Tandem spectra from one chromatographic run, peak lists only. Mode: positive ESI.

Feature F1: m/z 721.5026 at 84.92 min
big peaks (>50%): 661.621,703.675,184.027
mid-size peaks (15-50%): 704.725,463.314,185.087,702.686,685.738,623.678,633.692
small peaks (<15%): 663.527,675.709,421.352,597.584,591.517,485.488,559.491,533.532,549.576,664.578,511.738,647.469,469.430,605.548,461.392,589.568,531.435,477.416

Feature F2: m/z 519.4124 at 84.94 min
big peaks (>50%): 501.470
mid-size peaks (15-50%): 459.443,461.378,502.385
small peaks (<15%): 445.267,255.077,431.275,473.508,460.351,483.470,457.478,420.255,474.436,387.325,503.209,313.184,357.210,329.163,371.367,484.417,325.140,419.424,283.227,443.426,389.219,297.205,401.334,403.343

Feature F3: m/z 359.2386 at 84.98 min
big peaks (>50%): 341.285
mid-size peaks (15-50%): 271.191,299.194,342.249
small peaks (<15%): 303.202,211.119,123.082,237.126,314.251,285.209,317.156,324.272,301.140,247.276,295.364,323.362,270.060,313.291,197.186,269.199,283.206,332.220,245.229,169.147,273.120,255.102,151.048,315.345

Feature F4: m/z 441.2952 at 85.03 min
big peaks (>50%): 423.348,381.261
mid-size peaks (15-50%): 424.350,283.224,383.287,367.225,269.253,309.116,395.427,311.226,422.396,405.389,315.182
small peaks (<15%): 253.284,237.142,287.232,197.064,251.187,255.236,323.284,293.319,399.342,301.252,221.171,353.276,181.094,382.394,129.051

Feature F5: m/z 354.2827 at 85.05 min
big peaks (>50%): 103.035,175.035
mid-size peaks (15-50%): 337.207
small peaks (<15%): 336.384,266.899

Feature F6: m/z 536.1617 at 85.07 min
big peaks (>50%): 299.060,281.049,149.044
mid-size peaks (15-50%): 415.034,344.974
small peaks (<15%): 359.027,167.054,476.868,417.854,221.083,223.062,341.016,239.094,326.964,100.112,225.041,320.918

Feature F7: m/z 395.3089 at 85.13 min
big peaks (>50%): 377.249
mid-size peaks (15-50%): 335.163,151.081,359.389
small peaks (<15%): 378.290,307.196,193.158,349.347,233.184,123.099,138.999,111.047,179.176,337.262,165.083,109.063,321.218,333.303,253.075,137.002,295.688,235.227,207.160,251.131,351.384,263.160,293.194

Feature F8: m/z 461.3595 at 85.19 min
big peaks (>50%): 149.022
small peaks (<15%): 387.168,100.112,255.118,195.098,329.153,123.041

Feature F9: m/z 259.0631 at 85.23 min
big peaks (>50%): 242.072,241.173,217.118
mid-size peaks (15-50%): 199.166,175.114,231.134,201.147,156.920,202.122
small peaks (<15%): 216.068,213.112,163.079,161.195,227.159,198.226,171.094,218.063,189.060,137.105,214.268,226.120,212.016,141.061,153.057,107.141,211.184,169.092,167.036

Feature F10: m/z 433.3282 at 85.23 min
big peaks (>50%): 98.984
mid-size peaks (15-50%): 149.022,210.949
small peaks (<15%): 208.951

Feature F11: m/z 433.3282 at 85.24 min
big peaks (>50%): 289.107,275.150,320.928,127.054,141.061
mid-size peaks (15-50%): 322.911,85.106,293.133,149.038,415.361,307.215
small peaks (<15%): 319.038,274.296,345.102,210.927,416.245,208.982,373.347,375.306

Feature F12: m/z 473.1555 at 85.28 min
big peaks (>50%): 195.035
mid-size peaks (15-50%): 237.082,116.967
small peaks (<15%): 417.216,103.075,296.940,267.118,361.157,123.041,209.075

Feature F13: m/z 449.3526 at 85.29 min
big peaks (>50%): 449.355
mid-size peaks (15-50%): 149.022
small peaks (<15%): 109.100,150.025,123.116,361.308,431.361,95.085,389.227,431.275,151.146,100.112,137.096,361.217,225.898,112.008,335.191,151.829,208.821

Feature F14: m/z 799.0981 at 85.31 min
big peaks (>50%): 184.072
mid-size peaks (15-50%): 429.061,146.981
small peaks (<15%): 739.561,100.112,593.589,185.075,123.041,314.924,428.062,253.139,427.062,749.018,634.010,297.320,307.758,218.765,320.371,760.632,268.256,425.095,278.084,297.202,446.728,655.051,172.976,446.707,384.812

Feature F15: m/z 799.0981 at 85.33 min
big peaks (>50%): 739.627,781.824,740.653
mid-size peaks (15-50%): 780.933,755.745,184.088,605.187,657.708
small peaks (<15%): 738.737,710.734,711.774,741.595,429.179,547.349,658.620,550.481,511.380,756.649,411.108,765.718,469.359,699.864,393.255,552.529,723.629,309.291,683.244,586.898

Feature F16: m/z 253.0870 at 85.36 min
big peaks (>50%): 210.962,235.152
mid-size peaks (15-50%): 195.023,192.976
small peaks (<15%): 217.123,169.068,179.165,207.223,197.121,210.198

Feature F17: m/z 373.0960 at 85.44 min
big peaks (>50%): 357.065,287.005
mid-size peaks (15-50%): 315.001,273.974
small peaks (<15%): 285.007,286.008,268.995,227.040,297.975

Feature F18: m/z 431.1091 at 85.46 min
big peaks (>50%): 98.984
mid-size peaks (15-50%): 208.952,361.024,210.949
small peaks (<15%): 343.013,149.044,316.924,320.917,359.027

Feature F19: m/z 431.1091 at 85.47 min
big peaks (>50%): 320.902,343.026,318.902
mid-size peaks (15-50%): 237.036,413.295,208.917
small peaks (<15%): 341.054,342.034,371.306,210.929,319.973

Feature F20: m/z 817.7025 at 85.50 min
big peaks (>50%): 184.028
mid-size peaks (15-50%): 799.783,757.698,184.986
small peaks (<15%): 798.936,677.806,759.654,774.683,800.687,775.600,758.642,781.774,632.646,676.709

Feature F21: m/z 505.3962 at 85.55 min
big peaks (>50%): 487.346
mid-size peaks (15-50%): 445.379,488.341,447.108,460.407,497.042
small peaks (<15%): 283.005,459.516,347.266,391.239,430.746,311.140,415.971,389.444,443.234,424.390,343.335,448.343,417.310,446.132,329.311,331.191,411.312,405.339,469.405,461.376,403.146,442.315

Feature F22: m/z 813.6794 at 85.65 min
big peaks (>50%): 183.963
mid-size peaks (15-50%): 795.777,628.551
small peaks (<15%): 753.520,728.532,754.765,795.063,673.695,627.577

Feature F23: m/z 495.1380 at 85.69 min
big peaks (>50%): 259.063
mid-size peaks (15-50%): 439.200,383.138

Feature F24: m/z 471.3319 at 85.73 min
big peaks (>50%): 453.357
mid-size peaks (15-50%): 411.232,454.302,413.360,271.225,270.264,331.243,283.125,341.214,383.278,339.061,397.215,208.991,330.159,223.036,281.158
small peaks (<15%): 237.137,309.231,323.365,267.155,325.243,235.096,427.475,239.068,359.208,410.310,227.047,426.381

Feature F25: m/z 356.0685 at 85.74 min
big peaks (>50%): 356.068,286.008
mid-size peaks (15-50%): 285.008
small peaks (<15%): 267.997,266.997,269.976,340.038

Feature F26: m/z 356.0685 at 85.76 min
big peaks (>50%): 268.052,338.314,103.058
mid-size peaks (15-50%): 267.081,339.286,175.113,176.178,177.103,296.235
small peaks (<15%): 311.300,337.331,340.184,105.065,297.212,256.161,268.984,321.235,320.368,298.332,255.248,295.246,286.148,227.237,310.326

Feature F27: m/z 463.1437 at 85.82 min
big peaks (>50%): 446.189
mid-size peaks (15-50%): 445.503
small peaks (<15%): 403.315,444.447

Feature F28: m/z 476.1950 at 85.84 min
big peaks (>50%): 459.089
mid-size peaks (15-50%): 369.162
small peaks (<15%): 443.250,420.381,221.113,457.433

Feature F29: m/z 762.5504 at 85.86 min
big peaks (>50%): 663.431
mid-size peaks (15-50%): 183.962
small peaks (<15%): 744.528,607.401

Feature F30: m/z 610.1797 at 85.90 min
big peaks (>50%): 355.068
mid-size peaks (15-50%): 285.008,221.083,299.060,149.044,281.049
small peaks (<15%): 239.093,400.982,283.261,415.034,418.993,266.998,344.974,167.054

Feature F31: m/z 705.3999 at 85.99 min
big peaks (>50%): 184.072,259.063
mid-size peaks (15-50%): 469.325
small peaks (<15%): 579.356,185.076,453.214,123.041,255.119,100.111,171.079,550.955,289.197,311.181,272.329

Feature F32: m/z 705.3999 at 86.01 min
big peaks (>50%): 469.345,259.014
small peaks (<15%): 687.666,645.429,184.011,686.650,579.386,631.560

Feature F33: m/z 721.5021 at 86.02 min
big peaks (>50%): 184.072
mid-size peaks (15-50%): 185.076

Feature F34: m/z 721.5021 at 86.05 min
big peaks (>50%): 703.648,661.565,184.084
mid-size peaks (15-50%): 663.495,623.596,597.552,647.457,517.420
small peaks (<15%): 575.521,591.455,702.588,605.395,685.514,686.770,664.662,533.431,185.029,505.506,704.661,403.233,645.483,589.585,417.286,675.631,633.513,549.509,253.131,559.384

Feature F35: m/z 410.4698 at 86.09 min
big peaks (>50%): 216.987,392.306,393.267
mid-size peaks (15-50%): 350.270
small peaks (<15%): 369.223,365.351,351.149,374.339,123.034,352.215,353.230,164.145,349.197,375.432,368.238,311.303,329.101,221.938,267.236

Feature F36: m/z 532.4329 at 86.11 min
big peaks (>50%): 515.449
mid-size peaks (15-50%): 514.389,433.405
small peaks (<15%): 472.365,487.190,469.289,497.329,474.324,473.410,458.350,402.468,488.461,447.240,498.415,401.406,403.399,481.391

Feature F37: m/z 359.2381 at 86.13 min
big peaks (>50%): 341.271,271.055,342.307,299.192
mid-size peaks (15-50%): 303.082,314.197,255.126,317.136,301.175,211.086,213.144,123.029,285.224,247.189,298.368,269.163,225.105
small peaks (<15%): 205.101,196.975,300.133,323.302,313.284,296.289,217.128,228.218,177.103,237.093,324.236

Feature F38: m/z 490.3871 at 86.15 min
big peaks (>50%): 472.350,391.269,473.285,490.383,445.381
mid-size peaks (15-50%): 430.347,455.329,432.337,481.307,427.312,471.480,402.127,450.054
small peaks (<15%): 431.315,434.298,385.348,413.387,282.902,360.257,447.405,100.095,433.306,389.219,183.050,444.200,429.522,453.228,390.369

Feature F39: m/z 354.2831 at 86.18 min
big peaks (>50%): 103.060,175.082
mid-size peaks (15-50%): 337.261
small peaks (<15%): 266.981

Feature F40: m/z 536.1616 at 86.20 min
big peaks (>50%): 299.060,281.049,149.044
mid-size peaks (15-50%): 415.034,344.974,359.026
small peaks (<15%): 476.867,167.054,417.855,221.083,223.062,341.016,326.964,239.093,225.041,100.112,147.065

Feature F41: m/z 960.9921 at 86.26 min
big peaks (>50%): 943.867,942.942
mid-size peaks (15-50%): 756.728,925.899,903.095,901.768,757.673,900.479
small peaks (<15%): 846.841,924.870,915.933,780.879,828.724,815.613,773.413,860.868,767.164,831.088,798.714,814.495,944.616,759.039,656.632,631.416,727.025,903.879,351.418,897.913

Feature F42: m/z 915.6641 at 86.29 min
big peaks (>50%): 469.392
mid-size peaks (15-50%): 897.941
small peaks (<15%): 855.831,897.130

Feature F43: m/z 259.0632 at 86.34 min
big peaks (>50%): 241.230,217.069
mid-size peaks (15-50%): 156.990,242.076,199.094,200.242
small peaks (<15%): 201.171,216.053,175.135,123.141,215.201,185.167,225.136,240.290,203.005,147.028,149.010,227.186,177.205,231.282,131.126,127.089

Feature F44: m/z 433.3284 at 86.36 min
big peaks (>50%): 98.984
mid-size peaks (15-50%): 149.022
small peaks (<15%): 210.949,208.951

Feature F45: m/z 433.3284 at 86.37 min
big peaks (>50%): 275.082,289.065,141.096,320.924,127.048
mid-size peaks (15-50%): 322.907,293.153,85.103,307.163,415.327,148.965
small peaks (<15%): 99.090,318.936,321.888,210.883,345.072,208.939,416.346,373.357,375.243

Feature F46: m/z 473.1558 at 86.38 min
big peaks (>50%): 195.035
mid-size peaks (15-50%): 237.082,116.967
small peaks (<15%): 103.075,417.216,361.155,296.941,341.154,255.120,267.119,281.133

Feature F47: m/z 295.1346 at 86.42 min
big peaks (>50%): 237.081,277.181
mid-size peaks (15-50%): 207.006
small peaks (<15%): 259.176,235.155,149.094,122.994,221.094,180.912,193.059,267.325,253.040,179.106,211.102,208.958,137.152,278.261,177.192,238.123,231.274

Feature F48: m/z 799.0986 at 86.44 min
big peaks (>50%): 739.731,781.805
mid-size peaks (15-50%): 780.807,740.641,657.610,755.690,738.807,741.676
small peaks (<15%): 737.817,183.988,756.691,669.445,605.251,725.557,653.659,429.227,658.635,782.820,593.637,753.705,547.357,763.788,667.506,411.155,613.530,743.766,710.649,701.681

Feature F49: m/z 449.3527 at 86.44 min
big peaks (>50%): 449.357
small peaks (<15%): 123.116,149.022,431.312,111.117,150.027,361.300,389.312,160.021,95.085,387.329,151.028,177.871,127.109,352.708,125.136,126.978,168.051,361.252,218.891

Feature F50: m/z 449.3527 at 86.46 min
big peaks (>50%): 291.124,290.116,141.068,142.081,431.365
mid-size peaks (15-50%): 449.353,433.068,289.063,309.150,389.297,308.148,85.081,99.088
small peaks (<15%): 432.411,391.247,143.153,86.114,148.961,430.317,361.340,413.453,307.170,375.291,407.372,405.321,150.038,440.756,367.215

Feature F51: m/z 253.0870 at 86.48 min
big peaks (>50%): 168.983,108.926
mid-size peaks (15-50%): 132.962,211.030
small peaks (<15%): 126.936,116.967,195.035,150.973,195.099,100.112,149.132,179.067

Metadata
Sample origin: Mus musculus
Instrument: LTQ Orbitrap Velos Pro
Preparation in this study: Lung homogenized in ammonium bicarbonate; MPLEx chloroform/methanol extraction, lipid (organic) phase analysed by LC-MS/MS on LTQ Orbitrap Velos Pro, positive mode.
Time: 7 days
Method: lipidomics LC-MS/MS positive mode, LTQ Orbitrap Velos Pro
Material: lung
Project: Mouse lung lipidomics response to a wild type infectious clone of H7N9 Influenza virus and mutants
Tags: omics, lipidomics, H7N9
Repository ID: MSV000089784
